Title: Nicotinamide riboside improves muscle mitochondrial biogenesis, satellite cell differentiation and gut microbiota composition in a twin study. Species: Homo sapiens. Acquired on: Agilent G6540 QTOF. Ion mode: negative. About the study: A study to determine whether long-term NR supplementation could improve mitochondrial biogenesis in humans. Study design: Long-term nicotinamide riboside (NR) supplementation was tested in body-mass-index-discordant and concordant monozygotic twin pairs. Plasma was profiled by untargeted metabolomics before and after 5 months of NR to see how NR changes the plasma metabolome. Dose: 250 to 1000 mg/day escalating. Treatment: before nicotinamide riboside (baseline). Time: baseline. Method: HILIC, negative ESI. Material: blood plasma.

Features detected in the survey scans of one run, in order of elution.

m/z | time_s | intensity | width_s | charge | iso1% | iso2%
787.006 | 6 | 9.0e2 | 15 | - | - | -
304.986 | 7 | 1.2e3 | 4 | - | - | -
258.998 | 7 | 1.2e3 | 19 | - | - | -
480.992 | 7 | 1.2e3 | 2 | - | - | -
881.005 | 7 | 8.9e2 | 9 | - | - | -
226.995 | 7 | 1.1e3 | 4 | - | - | -
717.011 | 7 | 9.7e2 | 5 | - | - | -
658.996 | 7 | 9.5e2 | 4 | - | - | -
645.003 | 7 | 9.3e2 | 9 | - | - | -
673.004 | 7 | 9.2e2 | 6 | - | - | -
933.004 | 8 | 8.2e2 | 17 | - | - | -
753.011 | 8 | 1.1e3 | 5 | - | - | -
711.009 | 8 | 9.7e2 | 6 | - | - | -
462.991 | 9 | 1.2e3 | 5 | - | - | -
641.000 | 9 | 1.2e3 | 17 | - | - | -
678.996 | 9 | 1.0e3 | 9 | - | - | -
691.004 | 9 | 9.2e2 | 13 | - | - | -
543.000 | 9 | 9.1e2 | 8 | - | - | -
282.997 | 9 | 8.5e2 | 15 | - | - | -
526.998 | 10 | 1.2e3 | 16 | - | - | -
538.998 | 10 | 1.2e3 | 5 | - | - | -
392.995 | 10 | 1.0e3 | 7 | - | - | -
995.007 | 10 | 8.1e2 | 9 | - | - | -
845.002 | 10 | 1.0e3 | 7 | - | - | -
553.003 | 10 | 9.6e2 | 4 | - | - | -
478.993 | 10 | 9.0e2 | 4 | - | - | -
298.995 | 11 | 1.2e3 | 26 | - | - | -
486.995 | 11 | 1.1e3 | 9 | - | - | -
360.996 | 11 | 9.7e2 | 8 | - | - | -
973.009 | 11 | 8.3e2 | 13 | - | - | -
788.998 | 11 | 8.1e2 | 3 | - | - | -
570.994 | 11 | 1.3e3 | 3 | - | - | -
545.001 | 11 | 1.0e3 | 6 | - | - | -
290.987 | 11 | 8.0e2 | 4 | - | - | -
957.000 | 11 | 8.0e2 | 8 | - | - | -
338.999 | 12 | 1.0e3 | 9 | - | - | -
965.018 | 12 | 8.1e2 | 6 | - | - | -
504.996 | 13 | 1.1e3 | 5 | - | - | -
705.008 | 13 | 1.0e3 | 4 | - | - | -
765.002 | 13 | 9.0e2 | 18 | - | - | -
714.996 | 13 | 8.9e2 | 7 | - | - | -
644.994 | 13 | 8.2e2 | 4 | - | - | -
368.988 | 13 | 1.2e3 | 13 | - | - | -
418.989 | 13 | 1.1e3 | 13 | - | - | -
212.995 | 13 | 9.8e2 | 9 | - | - | -
378.992 | 13 | 8.8e2 | 7 | - | - | -
557.002 | 14 | 1.1e3 | 6 | - | - | -
538.991 | 14 | 1.1e3 | 11 | - | - | -
735.008 | 14 | 8.7e2 | 4 | - | - | -
371.001 | 14 | 8.3e2 | 6 | - | - | -
292.991 | 14 | 1.2e3 | 6 | - | - | -
716.996 | 14 | 1.1e3 | 18 | - | - | -
635.003 | 14 | 1.0e3 | 2 | - | - | -
699.003 | 14 | 9.7e2 | 9 | - | - | -
886.999 | 14 | 9.5e2 | 11 | - | - | -
744.997 | 14 | 9.3e2 | 6 | - | - | -
727.010 | 14 | 9.1e2 | 4 | - | - | -
434.999 | 15 | 1.2e3 | 13 | - | - | -
272.995 | 15 | 9.4e2 | 3 | - | - | -
449.002 | 15 | 9.3e2 | 4 | - | - | -
889.004 | 15 | 8.4e2 | 19 | - | - | -
430.998 | 16 | 1.2e3 | 10 | - | - | -
436.998 | 16 | 1.2e3 | 9 | - | - | -
677.007 | 16 | 1.1e3 | 6 | - | - | -
830.994 | 16 | 9.4e2 | 8 | - | - | -
528.999 | 16 | 9.0e2 | 5 | - | - | -
725.009 | 16 | 8.9e2 | 6 | - | - | -
320.992 | 16 | 8.0e2 | 6 | - | - | -
428.996 | 16 | 1.1e3 | 10 | - | - | -
611.001 | 16 | 1.1e3 | 13 | - | - | -
476.993 | 16 | 1.1e3 | 10 | - | - | -
703.006 | 16 | 8.5e2 | 6 | - | - | -
334.990 | 17 | 1.0e3 | 9 | - | - | -
739.007 | 17 | 9.0e2 | 13 | - | - | -
789.000 | 17 | 8.5e2 | 2 | - | - | -
496.993 | 18 | 1.1e3 | 17 | - | - | -
448.995 | 18 | 1.1e3 | 8 | - | - | -
684.993 | 18 | 8.2e2 | 7 | - | - | -
826.998 | 18 | 8.4e2 | 6 | - | - | -
262.995 | 19 | 1.3e3 | 8 | - | - | -
430.991 | 19 | 1.1e3 | 9 | - | - | -
676.998 | 19 | 1.0e3 | 9 | - | - | -
548.997 | 19 | 1.0e3 | 7 | - | - | -
701.000 | 19 | 9.5e2 | 13 | - | - | -
538.991 | 19 | 9.9e2 | 4 | - | - | -
316.993 | 19 | 9.0e2 | 7 | - | - | -
296.999 | 20 | 1.2e3 | 6 | - | - | -
463.001 | 20 | 1.2e3 | 10 | - | - | -
539.001 | 20 | 1.1e3 | 9 | - | - | -
537.003 | 20 | 9.8e2 | 4 | - | - | -
360.991 | 21 | 1.2e3 | 12 | - | - | -
352.994 | 21 | 8.6e2 | 3 | - | - | -
246.982 | 21 | 9.3e2 | 6 | - | - | -
851.006 | 21 | 8.7e2 | 12 | - | - | -
626.996 | 21 | 8.4e2 | 6 | - | - | -
422.993 | 22 | 1.1e3 | 5 | - | - | -
392.984 | 22 | 9.8e2 | 5 | - | - | -
512.994 | 22 | 9.8e2 | 7 | - | - | -
975.002 | 22 | 8.8e2 | 7 | - | - | -
338.995 | 22 | 1.1e3 | 18 | - | - | -
634.997 | 22 | 1.1e3 | 7 | - | - | -
554.999 | 22 | 1.0e3 | 11 | - | - | -
722.998 | 22 | 8.7e2 | 6 | - | - | -
897.004 | 22 | 8.1e2 | 6 | - | - | -
530.994 | 23 | 1.2e3 | 4 | - | - | -
482.991 | 23 | 1.2e3 | 7 | - | - | -
292.989 | 23 | 9.1e2 | 7 | - | - | -
192.991 | 23 | 8.2e2 | 5 | - | - | -
714.996 | 23 | 8.2e2 | 7 | - | - | -
412.990 | 24 | 9.6e2 | 6 | - | - | -
474.995 | 25 | 1.3e3 | 40 | - | - | -
683.002 | 27 | 1.2e3 | 34 | - | - | -
831.006 | 27 | 1.2e3 | 13 | - | - | -
731.004 | 27 | 1.2e3 | 30 | - | - | -
360.995 | 27 | 1.2e3 | 10 | - | - | -
697.004 | 27 | 1.1e3 | 16 | - | - | -
252.991 | 27 | 1.1e3 | 9 | - | - | -
702.999 | 27 | 1.1e3 | 31 | - | - | -
744.997 | 27 | 1.1e3 | 31 | - | - | -
897.011 | 27 | 1.1e3 | 2 | - | - | -
722.997 | 27 | 1.0e3 | 7 | - | - | -
811.007 | 27 | 1.0e3 | 22 | - | - | -
753.004 | 27 | 1.0e3 | 19 | - | - | -
921.008 | 27 | 1.0e3 | 19 | - | - | -
971.007 | 27 | 1.0e3 | 14 | - | - | -
947.008 | 27 | 9.7e2 | 16 | - | - | -
865.008 | 27 | 9.4e2 | 67 | - | - | -
236.993 | 27 | 9.1e2 | 7 | - | - | -
689.005 | 27 | 1.3e3 | 18 | - | - | -
657.002 | 27 | 1.3e3 | 13 | - | - | -
741.003 | 27 | 1.2e3 | 26 | - | - | -
799.004 | 27 | 1.2e3 | 16 | - | - | -
520.997 | 27 | 1.2e3 | 18 | - | - | -
717.005 | 27 | 1.2e3 | 9 | - | - | -
709.001 | 27 | 1.1e3 | 16 | - | - | -
903.007 | 27 | 1.1e3 | 10 | - | - | -
855.010 | 27 | 1.1e3 | 24 | - | - | -
651.001 | 27 | 1.1e3 | 74 | - | - | -
889.012 | 27 | 1.1e3 | 8 | - | - | -
765.009 | 27 | 9.9e2 | 24 | - | - | -
901.013 | 27 | 9.9e2 | 17 | - | - | -
801.005 | 27 | 9.7e2 | 8 | - | - | -
939.012 | 27 | 9.5e2 | 7 | - | - | -
190.994 | 27 | 9.4e2 | 4 | - | - | -
941.015 | 27 | 9.4e2 | 10 | - | - | -
933.011 | 27 | 9.4e2 | 8 | - | - | -
883.007 | 27 | 8.7e2 | 18 | - | - | -
899.010 | 27 | 8.7e2 | 17 | - | - | -
679.004 | 28 | 1.3e3 | 28 | - | - | -
725.002 | 28 | 1.3e3 | 20 | - | - | -
737.005 | 28 | 1.2e3 | 31 | - | - | -
669.004 | 28 | 1.2e3 | 26 | - | - | -
677.007 | 28 | 1.2e3 | 8 | - | - | -
222.992 | 28 | 1.2e3 | 2 | - | - | -
673.002 | 28 | 1.2e3 | 46 | - | - | -
611.000 | 28 | 1.2e3 | 29 | - | - | -
771.003 | 28 | 1.2e3 | 31 | - | - | -
755.007 | 28 | 1.2e3 | 23 | - | - | -
620.998 | 28 | 1.2e3 | 43 | - | - | -
779.008 | 28 | 1.2e3 | 25 | - | - | -
705.005 | 28 | 1.2e3 | 28 | - | - | -
723.006 | 28 | 1.2e3 | 19 | - | - | -
757.000 | 28 | 1.2e3 | 21 | - | - | -
699.001 | 28 | 1.2e3 | 32 | - | - | -
733.007 | 28 | 1.1e3 | 7 | - | - | -
819.006 | 28 | 1.1e3 | 27 | - | - | -
238.996 | 28 | 1.1e3 | 7 | - | - | -
783.010 | 28 | 1.1e3 | 9 | - | - | -
250.995 | 28 | 1.1e3 | 4 | - | - | -
844.989 | 28 | 9.8e2 | 4 | - | - | -
887.012 | 28 | 9.7e2 | 15 | - | - | -
871.009 | 28 | 9.4e2 | 20 | - | - | -
867.010 | 28 | 9.3e2 | 12 | - | - | -
927.011 | 28 | 9.0e2 | 14 | - | - | -
931.009 | 28 | 8.8e2 | 27 | - | - | -
873.010 | 28 | 8.7e2 | 39 | - | - | -
853.010 | 28 | 8.5e2 | 17 | - | - | -
951.011 | 28 | 8.4e2 | 12 | - | - | -
282.999 | 28 | 8.3e2 | 12 | - | - | -
907.007 | 28 | 8.1e2 | 51 | - | - | -
969.017 | 28 | 8.0e2 | 4 | - | - | -
881.005 | 29 | 1.2e3 | 9 | - | - | -
709.009 | 29 | 1.2e3 | 6 | - | - | -
643.009 | 29 | 1.1e3 | 4 | - | - | -
793.007 | 29 | 1.1e3 | 34 | - | - | -
923.004 | 29 | 1.0e3 | 8 | - | - | -
266.992 | 29 | 1.0e3 | 9 | - | - | -
795.008 | 29 | 1.0e3 | 11 | - | - | -
879.013 | 29 | 1.0e3 | 3 | - | - | -
929.004 | 29 | 9.8e2 | 6 | - | - | -
849.003 | 29 | 9.4e2 | 10 | - | - | -
815.009 | 29 | 9.3e2 | 10 | - | - | -
953.014 | 29 | 9.2e2 | 23 | - | - | -
863.004 | 29 | 9.2e2 | 32 | - | - | -
749.004 | 29 | 1.2e3 | 18 | - | - | -
839.010 | 29 | 1.2e3 | 10 | - | - | -
711.007 | 29 | 1.1e3 | 13 | - | - | -
827.007 | 29 | 1.1e3 | 9 | - | - | -
809.006 | 29 | 1.0e3 | 26 | - | - | -
885.009 | 29 | 9.8e2 | 23 | - | - | -
913.004 | 29 | 9.3e2 | 29 | - | - | -
891.007 | 29 | 9.3e2 | 8 | - | - | -
983.010 | 29 | 8.8e2 | 7 | - | - | -
789.008 | 30 | 1.2e3 | 22 | - | - | -
691.003 | 30 | 1.1e3 | 23 | - | - | -
943.005 | 30 | 9.5e2 | 19 | - | - | -
917.021 | 30 | 8.1e2 | 5 | - | - | -
442.996 | 30 | 1.3e3 | 21 | - | - | -
696.998 | 30 | 1.0e3 | 18 | - | - | -
861.005 | 30 | 9.6e2 | 13 | - | - | -
726.998 | 32 | 1.1e3 | 7 | - | - | -
312.992 | 32 | 9.9e2 | 4 | - | - | -
278.989 | 32 | 9.1e2 | 20 | - | - | -
536.997 | 32 | 1.2e3 | 8 | - | - | -
348.994 | 32 | 1.1e3 | 7 | - | - | -
743.002 | 32 | 8.8e2 | 5 | - | - | -
450.999 | 33 | 1.2e3 | 6 | - | - | -
430.993 | 33 | 1.2e3 | 14 | - | - | -
373.003 | 33 | 1.2e3 | 7 | - | - | -
732.999 | 33 | 1.1e3 | 4 | - | - | -
681.004 | 33 | 1.1e3 | 3 | - | - | -
632.999 | 33 | 1.2e3 | 25 | - | - | -
857.002 | 33 | 1.0e3 | 31 | - | - | -
866.998 | 33 | 8.2e2 | 7 | - | - | -
847.006 | 33 | 8.1e2 | 29 | - | - | -
328.992 | 34 | 8.7e2 | 6 | - | - | -
550.993 | 35 | 9.9e2 | 7 | - | - | -
941.004 | 35 | 8.1e2 | 41 | - | - | -
897.009 | 35 | 8.3e2 | 6 | - | - | -
636.996 | 36 | 1.0e3 | 7 | - | - | -
797.006 | 36 | 9.3e2 | 18 | - | - | -
328.998 | 36 | 9.6e2 | 7 | - | - | -
830.996 | 36 | 8.4e2 | 4 | - | - | -
833.012 | 37 | 1.1e3 | 28 | - | - | -
262.996 | 37 | 9.0e2 | 5 | - | - | -
745.009 | 38 | 1.1e3 | 12 | - | - | -
889.011 | 38 | 8.8e2 | 9 | - | - | -
957.005 | 38 | 8.1e2 | 12 | - | - | -
783.006 | 38 | 1.0e3 | 62 | - | - | -
637.007 | 39 | 1.2e3 | 7 | - | - | -
627.004 | 39 | 1.2e3 | 17 | - | - | -
905.005 | 39 | 9.4e2 | 28 | - | - | -
223.000 | 39 | 8.8e2 | 17 | - | - | -
929.013 | 39 | 8.6e2 | 10 | - | - | -
444.992 | 40 | 1.3e3 | 12 | - | - | -
412.995 | 40 | 1.2e3 | 15 | - | - | -
286.990 | 40 | 1.2e3 | 9 | - | - | -
537.005 | 40 | 1.2e3 | 12 | - | - | -
666.999 | 40 | 1.1e3 | 16 | - | - | -
684.997 | 40 | 1.1e3 | 20 | - | - | -
298.995 | 40 | 1.0e3 | 11 | - | - | -
801.006 | 40 | 9.0e2 | 9 | - | - | -
709.004 | 40 | 1.2e3 | 28 | - | - | -
460.993 | 40 | 1.1e3 | 6 | - | - | -
380.994 | 40 | 1.1e3 | 13 | - | - | -
805.003 | 40 | 1.1e3 | 20 | - | - | -
398.993 | 40 | 1.1e3 | 11 | - | - | -
310.993 | 40 | 1.0e3 | 10 | - | - | -
352.998 | 40 | 9.9e2 | 4 | - | - | -
266.990 | 40 | 9.1e2 | 24 | - | - | -
879.007 | 40 | 8.2e2 | 21 | - | - | -
579.001 | 41 | 1.3e3 | 20 | - | - | -
322.991 | 41 | 1.3e3 | 8 | - | - | -
280.990 | 41 | 1.2e3 | 3 | - | - | -
623.000 | 41 | 1.2e3 | 33 | - | - | -
671.006 | 41 | 1.2e3 | 9 | - | - | -
613.006 | 41 | 1.2e3 | 13 | - | - | -
228.991 | 41 | 1.1e3 | 12 | - | - | -
621.004 | 41 | 1.1e3 | 10 | - | - | -
256.988 | 41 | 1.0e3 | 10 | - | - | -
224.996 | 41 | 9.5e2 | 16 | - | - | -
866.998 | 41 | 8.8e2 | 2 | - | - | -
733.001 | 41 | 8.2e2 | 5 | - | - | -
927.002 | 41 | 8.1e2 | 12 | - | - | -
687.007 | 41 | 1.2e3 | 13 | - | - | -
332.996 | 41 | 1.2e3 | 4 | - | - | -
346.995 | 41 | 1.1e3 | 19 | - | - | -
364.996 | 41 | 9.8e2 | 13 | - | - | -
773.006 | 41 | 9.1e2 | 7 | - | - | -
246.999 | 41 | 9.0e2 | 8 | - | - | -
851.012 | 41 | 8.7e2 | 23 | - | - | -
742.537 | 41 | 8.4e2 | 4 | - | - | -
292.990 | 42 | 1.1e3 | 5 | - | - | -
783.013 | 42 | 1.0e3 | 4 | - | - | -
605.006 | 42 | 1.0e3 | 4 | - | - | -
753.001 | 42 | 9.7e2 | 16 | - | - | -
701.008 | 42 | 9.5e2 | 8 | - | - | -
190.994 | 42 | 8.3e2 | 9 | - | - | -
334.994 | 43 | 1.2e3 | 17 | - | - | -
449.001 | 43 | 1.2e3 | 7 | - | - | -
476.994 | 43 | 1.2e3 | 17 | - | - | -
639.004 | 43 | 1.1e3 | 6 | - | - | -
284.999 | 43 | 1.0e3 | 9 | - | - | -
719.008 | 43 | 1.0e3 | 20 | - | - | -
915.004 | 43 | 8.3e2 | 19 | - | - | -
869.008 | 43 | 8.2e2 | 15 | - | - | -
518.993 | 43 | 1.2e3 | 6 | - | - | -
494.994 | 43 | 1.1e3 | 13 | - | - | -
252.990 | 43 | 9.5e2 | 23 | - | - | -
283.000 | 43 | 9.2e2 | 4 | - | - | -
404.995 | 43 | 9.1e2 | 6 | - | - | -
304.991 | 43 | 8.3e2 | 5 | - | - | -
760.998 | 43 | 8.0e2 | 6 | - | - | -
718.999 | 44 | 9.5e2 | 16 | - | - | -
857.015 | 44 | 9.0e2 | 17 | - | - | -
870.545 | 44 | 1.3e3 | 10 | 1 | 52 | -
497.002 | 44 | 9.5e2 | 13 | - | - | -
792.530 | 44 | 9.2e2 | 9 | 1 | 61 | 71
827.011 | 44 | 9.0e2 | 7 | - | - | -
717.008 | 44 | 8.4e2 | 7 | - | - | -
647.002 | 45 | 1.1e3 | 23 | - | - | -
331.000 | 45 | 1.1e3 | 3 | - | - | -
889.010 | 46 | 9.7e2 | 7 | - | - | -
891.014 | 46 | 9.6e2 | 12 | - | - | -
569.000 | 46 | 1.2e3 | 21 | - | - | -
322.996 | 46 | 1.1e3 | 2 | - | - | -
767.001 | 46 | 1.1e3 | 9 | - | - | -
378.995 | 46 | 9.8e2 | 18 | - | - | -
648.995 | 46 | 9.5e2 | 9 | - | - | -
789.004 | 46 | 8.8e2 | 13 | - | - | -
296.998 | 47 | 1.2e3 | 23 | - | - | -
410.993 | 47 | 1.0e3 | 10 | - | - | -
711.002 | 47 | 9.6e2 | 16 | - | - | -
494.998 | 47 | 1.0e3 | 4 | - | - | -
554.997 | 47 | 1.0e3 | 11 | - | - | -
604.997 | 48 | 1.2e3 | 6 | - | - | -
474.989 | 48 | 1.1e3 | 8 | - | - | -
370.998 | 48 | 1.0e3 | 8 | - | - | -
895.006 | 48 | 1.0e3 | 15 | - | - | -
94.995 | 48 | 9.3e2 | 7 | - | - | -
807.000 | 48 | 8.9e2 | 6 | - | - | -
664.991 | 48 | 8.0e2 | 6 | - | - | -
871.012 | 48 | 7.9e2 | 7 | - | - | -
340.997 | 49 | 1.1e3 | 9 | - | - | -
534.994 | 49 | 1.0e3 | 4 | - | - | -
845.004 | 49 | 9.8e2 | 7 | - | - | -
813.012 | 49 | 8.8e2 | 10 | - | - | -
330.990 | 49 | 8.6e2 | 2 | - | - | -
816.997 | 49 | 8.6e2 | 13 | - | - | -
366.989 | 49 | 9.5e2 | 12 | - | - | -
593.003 | 49 | 9.1e2 | 6 | - | - | -
291.004 | 49 | 9.1e2 | 6 | - | - | -
476.989 | 49 | 8.3e2 | 7 | - | - | -
432.992 | 50 | 1.1e3 | 5 | - | - | -
450.991 | 50 | 1.0e3 | 6 | - | - | -
380.999 | 50 | 9.7e2 | 12 | - | - | -
489.000 | 50 | 9.6e2 | 5 | - | - | -
460.995 | 50 | 9.0e2 | 8 | - | - | -
605.007 | 50 | 8.8e2 | 5 | - | - | -
624.995 | 50 | 8.6e2 | 7 | - | - | -
877.010 | 50 | 8.3e2 | 24 | - | - | -
818.997 | 50 | 8.0e2 | 6 | - | - | -
402.991 | 51 | 9.7e2 | 4 | - | - | -
667.006 | 51 | 9.6e2 | 7 | - | - | -
414.997 | 51 | 8.6e2 | 7 | - | - | -
849.006 | 51 | 8.3e2 | 45 | - | - | -
690.992 | 51 | 8.2e2 | 2 | - | - | -
589.002 | 51 | 9.6e2 | 8 | - | - | -
348.995 | 52 | 1.1e3 | 16 | - | - | -
550.993 | 52 | 1.1e3 | 6 | - | - | -
676.996 | 52 | 1.0e3 | 6 | - | - | -
280.990 | 52 | 1.0e3 | 4 | - | - | -
1033.987 | 52 | 9.1e2 | 7 | - | - | -
467.000 | 52 | 1.1e3 | 7 | - | - | -
552.992 | 52 | 9.4e2 | 5 | - | - | -
430.993 | 53 | 1.1e3 | 5 | - | - | -
837.014 | 53 | 9.6e2 | 8 | - | - | -
536.996 | 54 | 1.1e3 | 6 | - | - | -
529.000 | 54 | 1.1e3 | 15 | - | - | -
801.009 | 54 | 8.4e2 | 15 | - | - | -
657.005 | 54 | 8.3e2 | 10 | - | - | -
165.042 | 54 | 1.1e3 | 6 | - | - | -
342.985 | 54 | 1.0e3 | 4 | - | - | -
286.994 | 54 | 8.9e2 | 7 | - | - | -
568.993 | 54 | 8.4e2 | 8 | - | - | -
385.168 | 54 | 8.1e2 | 2 | - | - | -
773.002 | 55 | 1.1e3 | 16 | - | - | -
364.993 | 55 | 1.0e3 | 4 | - | - | -
412.992 | 55 | 1.0e3 | 7 | - | - | -
236.982 | 55 | 1.0e3 | 6 | - | - | -
336.993 | 55 | 1.0e3 | 6 | - | - | -
475.001 | 55 | 9.9e2 | 10 | - | - | -
312.995 | 55 | 8.6e2 | 6 | - | - | -
366.995 | 55 | 8.6e2 | 4 | - | - | -
813.004 | 55 | 8.3e2 | 24 | - | - | -
240.991 | 55 | 9.5e2 | 3 | - | - | -
453.002 | 56 | 1.0e3 | 6 | - | - | -
306.993 | 56 | 1.0e3 | 7 | - | - | -
595.002 | 56 | 9.6e2 | 9 | - | - | -
513.002 | 56 | 9.5e2 | 11 | - | - | -
563.002 | 57 | 9.4e2 | 7 | - | - | -
707.010 | 57 | 8.2e2 | 6 | - | - | -
893.005 | 57 | 8.1e2 | 6 | - | - | -
815.550 | 57 | 1.0e3 | 5 | 1 | 59 | -
746.550 | 57 | 8.4e2 | 5 | - | - | -
917.005 | 57 | 7.9e2 | 17 | - | - | -
550.993 | 58 | 1.0e3 | 4 | - | - | -
464.992 | 58 | 1.0e3 | 4 | - | - | -
256.989 | 58 | 1.1e3 | 9 | - | - | -
788.999 | 58 | 8.4e2 | 7 | - | - | -
